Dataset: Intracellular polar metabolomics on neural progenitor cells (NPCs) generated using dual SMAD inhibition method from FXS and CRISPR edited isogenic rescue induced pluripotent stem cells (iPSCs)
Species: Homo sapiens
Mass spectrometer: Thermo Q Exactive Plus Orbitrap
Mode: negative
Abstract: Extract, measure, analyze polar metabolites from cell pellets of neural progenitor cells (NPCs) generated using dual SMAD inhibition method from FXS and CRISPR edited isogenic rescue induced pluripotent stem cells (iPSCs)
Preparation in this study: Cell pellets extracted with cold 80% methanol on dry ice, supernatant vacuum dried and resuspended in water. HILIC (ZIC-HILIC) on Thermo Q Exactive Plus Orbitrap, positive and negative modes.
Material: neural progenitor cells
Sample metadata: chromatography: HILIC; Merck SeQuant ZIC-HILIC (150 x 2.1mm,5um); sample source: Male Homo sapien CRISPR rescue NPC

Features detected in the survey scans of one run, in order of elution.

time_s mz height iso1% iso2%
520 468.129 1.0e5 18 -
521 168.027 9.0e5 - -
521 315.081 8.4e5 10 2
521 175.037 6.3e5 - -
521 186.025 4.5e5 - -
521 190.073 2.7e5 - -
521 187.024 2.4e5 - -
521 202.003 2.3e5 - -
521 177.077 1.8e5 - -
521 177.047 1.4e5 - -
521 200.093 1.3e5 - -
521 267.072 1.2e5 - -
522 145.988 4.0e5 - -
522 329.112 3.6e5 - -
522 136.039 1.7e5 - -
522 96.992 1.3e5 - -
524 131.053 5.7e5 - -
524 118.040 5.3e5 - -
524 157.051 5.2e5 - -
524 146.052 5.1e5 - -
524 120.055 5.1e5 - -
524 159.067 4.4e5 - -
524 144.056 2.3e5 - -
524 172.062 2.2e5 - -
524 146.056 2.2e5 - -
524 135.055 2.1e5 - -
524 174.054 2.1e5 - -
524 107.024 2.0e5 - -
524 189.077 1.9e5 - -
524 183.066 1.6e5 - -
524 133.040 1.6e5 - -
524 146.029 1.5e5 - -
524 119.024 1.4e5 - -
524 199.061 1.4e5 - -
524 97.180 1.3e5 - -
524 120.019 1.1e5 - -
524 89.013 1.0e5 - -
524 119.060 9.4e4 - -
525 174.048 7.8e5 - -
525 71.012 6.2e5 - -
525 179.034 1.6e5 - -
525 143.070 1.0e5 - -
525 111.055 1.0e5 - -
525 98.973 9.3e4 - -
525 84.044 8.5e4 - -
527 122.984 8.9e5 - -
527 168.042 7.9e5 - -
527 95.960 7.3e5 - -
527 152.011 5.6e5 - -
527 280.036 4.0e5 4 -
527 134.041 2.6e5 - -
527 132.023 2.6e5 - -
527 180.066 1.9e5 - -
527 174.028 1.7e5 - -
527 167.034 1.4e5 - -
527 116.006 1.3e5 - -
527 168.066 1.2e5 - -
527 174.056 1.1e5 - -
527 131.038 1.0e5 - -
527 152.071 9.2e4 - -
527 185.092 8.5e4 - -
528 160.060 5.2e5 - -
528 136.948 1.3e5 - -
528 204.066 1.2e5 - -
528 192.066 1.0e5 - -
528 90.026 1.0e5 - -
528 243.075 8.5e4 - -
529 94.982 1.4e5 - -
529 94.992 1.0e5 - -
529 301.065 9.6e4 - -
529 132.077 9.5e4 - -
529 207.066 9.0e4 - -
531 228.064 3.2e5 - -
531 133.040 1.4e5 - -
531 133.996 9.6e4 - -
531 278.047 9.4e4 - -
532 91.029 7.5e5 - -
532 121.051 5.9e5 - -
532 122.035 5.7e5 - -
532 148.051 5.7e5 - -
532 93.033 5.7e5 - -
532 136.050 5.0e5 - -
532 120.056 4.4e5 - -
532 171.067 4.3e5 - -
532 93.008 4.0e5 - -
532 105.045 4.0e5 - -
532 108.019 3.5e5 - -
532 82.040 3.4e5 - -
532 124.050 3.0e5 - -
532 150.066 2.7e5 - -
532 95.024 2.7e5 - -
532 133.026 2.5e5 - -
532 300.049 2.4e5 - -
532 287.050 2.1e5 6 -
532 99.019 2.1e5 - -
532 130.086 2.0e5 - -
532 95.012 1.9e5 - -
532 123.019 1.8e5 - -
532 146.071 1.8e5 - -
532 160.051 1.7e5 - -
532 214.073 1.7e5 - -
532 144.056 1.7e5 - -
532 177.077 1.7e5 - -
532 116.024 1.5e5 - -
532 173.082 1.5e5 - -
532 158.046 1.4e5 - -
532 97.039 1.4e5 - -
532 176.057 1.4e5 - -
532 154.011 1.4e5 - -
532 138.066 1.3e5 - -
532 205.960 1.3e5 - -
532 177.040 1.3e5 - -
532 108.055 1.3e5 - -
532 188.057 1.3e5 - -
532 136.039 1.2e5 - -
532 185.082 1.2e5 - -
532 111.055 1.2e5 - -
532 164.046 1.2e5 - -
532 213.088 1.1e5 - -
532 150.030 1.1e5 - -
532 96.055 1.1e5 - -
532 211.073 1.0e5 - -
532 164.082 9.3e4 - -
532 169.050 9.1e4 - -
532 166.061 8.8e4 - -
532 174.066 8.7e4 - -
532 119.060 8.5e4 - -
534 80.964 5.5e5 - -
534 173.008 3.6e5 - -
534 194.012 3.3e5 - -
534 171.005 3.0e5 - -
534 134.040 2.4e5 - -
534 187.062 2.3e5 - -
534 134.051 2.2e5 - -
534 190.073 1.7e5 - -
534 217.083 1.3e5 - -
534 191.056 1.1e5 - -
534 134.071 1.1e5 - -
534 144.037 9.0e4 - -
535 134.051 2.3e5 - -
535 103.998 1.4e5 - -
535 143.047 1.4e5 - -
535 170.045 1.3e5 - -
535 133.045 9.0e4 - -
536 161.008 3.2e5 - -
536 334.126 2.7e5 14 3
536 111.044 8.8e4 - -
538 383.973 1.4e5 14 -
538 140.071 1.2e5 - -
538 123.901 1.1e5 - -
538 212.056 9.2e4 - -
538 156.066 8.9e4 - -
539 173.957 6.4e5 15 -
539 145.061 6.3e5 - -
539 237.124 5.7e5 - -
539 192.087 5.1e5 - -
539 174.954 3.8e5 - -
539 155.946 2.1e5 - -
539 233.924 2.0e5 - -
539 156.943 1.8e5 - -
539 234.921 1.2e5 - -
539 154.061 1.0e5 - -
539 236.077 1.0e5 - -
539 269.089 9.2e4 - -
539 304.061 8.7e4 - -
539 363.983 8.5e4 - -
539 209.934 8.5e4 - -
540 454.572 1.2e5 38 -
540 293.891 8.3e4 - -
541 208.934 8.0e5 - -
541 210.931 3.7e5 - -
541 292.892 3.7e5 - -
541 134.035 3.5e5 - -
541 308.099 3.1e5 12 -
541 310.902 2.7e5 - -
541 116.927 2.2e5 - -
541 286.912 1.9e5 - -
541 247.093 1.9e5 - -
541 166.017 1.7e5 - -
541 135.055 1.6e5 - -
541 215.067 8.5e4 - -
542 325.184 5.5e5 - -
542 190.017 4.9e5 - -
542 74.992 4.3e5 - -
542 259.022 3.8e5 - -
542 260.023 2.7e5 - -
542 146.024 8.8e4 - -
542 238.128 8.8e4 - -
542 429.058 6.4e5 13 2
542 265.148 2.0e5 - -
542 337.000 1.2e5 - -
544 129.031 8.4e5 - -
544 311.169 6.6e5 19 4
544 103.039 4.7e5 - -
544 251.004 4.0e5 - -
544 210.028 3.2e5 - -
544 194.905 3.2e5 - -
544 243.099 2.6e5 - -
544 487.101 1.9e5 17 -
544 313.044 1.8e5 - -
544 273.038 1.7e5 - -
544 171.102 1.3e5 - -
544 401.006 9.6e4 - -
544 170.081 9.3e4 - -
544 134.096 8.4e4 - -
544 336.899 8.3e4 20 -
544 297.153 2.8e5 20 -
544 326.188 1.1e5 - -
544 250.007 9.6e4 - -
545 112.050 7.3e5 - -
545 170.996 4.4e5 - -
545 157.013 3.3e5 - -
545 323.029 3.0e5 - -
545 122.975 2.0e5 - -
545 280.104 1.5e5 - -
545 180.033 9.4e4 - -
545 139.003 9.3e4 - -
545 137.071 8.4e4 - -
545 248.080 8.3e4 - -
545 684.052 3.0e5 27 8
546 73.028 6.0e5 - -
546 628.058 3.8e5 21 5
546 137.939 2.5e5 - -
546 617.059 2.4e5 63 -
546 325.945 2.3e5 - -
546 189.003 1.8e5 - -
546 110.975 1.3e5 - -
546 247.967 1.3e5 - -
546 88.011 9.6e4 - -
547 228.957 7.7e5 - -
547 339.200 2.4e5 26 -
547 328.981 1.9e5 - -
547 398.956 1.5e5 - -
548 135.944 5.6e5 - -
548 342.956 2.2e5 - -
548 139.006 2.0e5 - -
548 135.011 1.3e5 - -
548 234.913 1.0e5 - -
548 136.990 8.6e4 - -
548 338.989 3.7e5 9 -
548 420.934 2.2e5 23 8
548 476.075 1.7e5 15 -
548 361.018 1.4e5 - -
548 326.942 1.2e5 - -
549 209.030 3.6e5 - -
549 172.062 2.6e5 - -
549 258.038 2.4e5 - -
549 134.041 2.2e5 - -
549 165.040 1.8e5 - -
549 135.055 1.7e5 - -
549 183.067 1.2e5 - -
549 119.060 1.1e5 - -
549 96.055 1.1e5 - -
549 498.912 1.1e5 24 17
549 176.057 1.1e5 - -
549 108.055 1.0e5 - -
549 322.044 1.0e5 - -
549 174.066 1.0e5 - -
549 123.019 9.3e4 - -
550 402.923 4.5e5 19 -
550 384.912 1.8e5 23 -
550 480.900 1.2e5 28 17
551 94.029 6.4e5 - -
551 406.903 4.8e5 26 13
551 203.067 3.6e5 - -
551 237.091 2.6e5 - -
551 154.050 2.2e5 - -
551 94.983 1.6e5 - -
551 203.019 1.5e5 - -
551 108.038 1.2e5 - -
551 153.055 9.4e4 - -
551 148.014 8.4e4 - -
551 233.078 3.4e5 - -
551 484.880 1.4e5 - -
552 78.965 2.6e5 - -
552 124.006 1.8e5 - -
554 96.976 8.1e5 - -
554 173.008 7.6e5 - -
554 120.065 5.4e5 - -
554 90.970 4.1e5 - -
554 74.992 4.0e5 - -
554 135.970 1.7e5 - -
554 134.959 9.3e4 - -
555 118.040 6.5e5 - -
555 91.029 5.9e5 - -
555 134.035 5.0e5 - -
555 147.067 3.2e5 - -
555 189.077 2.8e5 - -
555 160.051 2.0e5 - -
555 173.046 1.8e5 - -
555 213.089 1.8e5 - -
555 146.071 1.6e5 - -
555 116.024 1.5e5 - -
555 201.077 1.4e5 - -
555 344.976 1.4e5 9 -
555 188.057 1.2e5 - -
555 158.071 1.2e5 - -
555 150.030 1.1e5 - -
555 200.093 1.1e5 - -
555 156.056 1.1e5 - -
555 166.061 1.1e5 - -
555 161.082 9.8e4 - -
555 91.039 9.4e4 - -
555 164.082 8.6e4 - -
555 194.939 8.4e4 - -
555 396.957 2.1e5 16 -
556 93.033 5.2e5 - -
556 101.026 1.1e5 - -
556 474.935 1.0e5 24 17
556 146.024 9.3e4 - -
558 102.026 8.5e5 - -
558 144.029 9.7e4 - -
558 171.040 9.5e4 - -
558 185.092 9.2e4 - -
559 103.027 1.4e5 - -
559 101.027 1.4e5 - -
559 208.061 9.0e4 - -
559 157.086 8.3e4 - -
560 303.013 1.5e5 - -
561 295.967 6.5e5 - -
561 157.051 5.8e5 - -
561 130.040 5.0e5 - -
561 91.029 4.9e5 - -
561 159.067 4.5e5 - -
561 175.062 3.5e5 - -
561 229.083 3.3e5 8 -
561 162.066 2.6e5 - -
561 355.933 2.2e5 14 -
561 134.051 2.0e5 - -
561 373.944 1.4e5 - -
561 174.066 1.3e5 - -
561 391.955 1.2e5 - -
561 212.093 1.2e5 - -
561 89.013 1.1e5 - -
561 211.073 1.1e5 - -
561 204.088 1.0e5 - -
561 169.050 9.9e4 - -
561 340.998 2.5e5 - -
561 260.089 1.6e5 - -
562 167.996 5.4e5 - -
562 193.035 1.3e5 - -
562 347.040 1.2e5 12 -
562 306.989 1.1e5 - -
562 179.991 1.1e5 - -
562 330.902 1.6e5 - -
562 384.967 1.0e5 - -
562 357.922 9.2e4 - -
564 281.031 8.5e5 6 -
564 234.913 8.0e5 - -
564 252.924 6.9e5 - -
564 261.029 6.4e5 5 4
564 312.891 4.9e5 - -
564 297.956 3.9e5 - -
564 284.947 3.9e5 - -
564 135.029 3.7e5 - -
564 279.945 1.3e5 - -
564 294.880 1.0e5 - -
564 134.060 9.6e4 - -
564 266.034 9.5e4 - -
564 161.993 9.0e4 - -
564 190.050 8.6e4 - -
564 392.858 8.3e4 - -
565 314.880 5.9e5 - -
565 326.989 2.9e5 5 -
565 374.847 1.4e5 15 -
565 141.008 1.0e5 - -
565 259.971 1.8e5 - -
566 489.994 3.0e5 13 -
566 267.066 1.2e5 - -
566 163.024 1.2e5 - -
566 232.028 8.6e4 - -
568 219.978 6.8e5 - -
568 94.028 5.2e5 - -
568 196.894 3.9e5 - -
568 103.002 3.5e5 - -
568 96.961 2.8e5 - -
568 134.040 2.6e5 - -
568 196.975 1.8e5 - -
568 163.049 1.7e5 - -
568 139.937 1.1e5 - -
568 357.947 1.0e5 - -
569 194.936 2.7e5 - -
569 377.922 1.2e5 - -
569 386.836 8.3e4 - -
570 457.888 1.9e5 6 -
570 308.058 1.6e5 - -
570 433.942 1.4e5 - -
571 71.012 8.5e5 - -
571 216.928 7.2e5 - -
571 394.846 2.6e5 - -
571 198.917 2.5e5 - -
571 296.869 2.4e5 - -
571 118.950 2.2e5 - -
571 136.961 1.4e5 - -
571 280.036 1.3e5 - -
571 185.111 1.3e5 - -
571 294.928 1.2e5 - -
571 531.920 1.2e5 - -
571 356.999 1.2e5 - -
571 157.013 1.1e5 - -
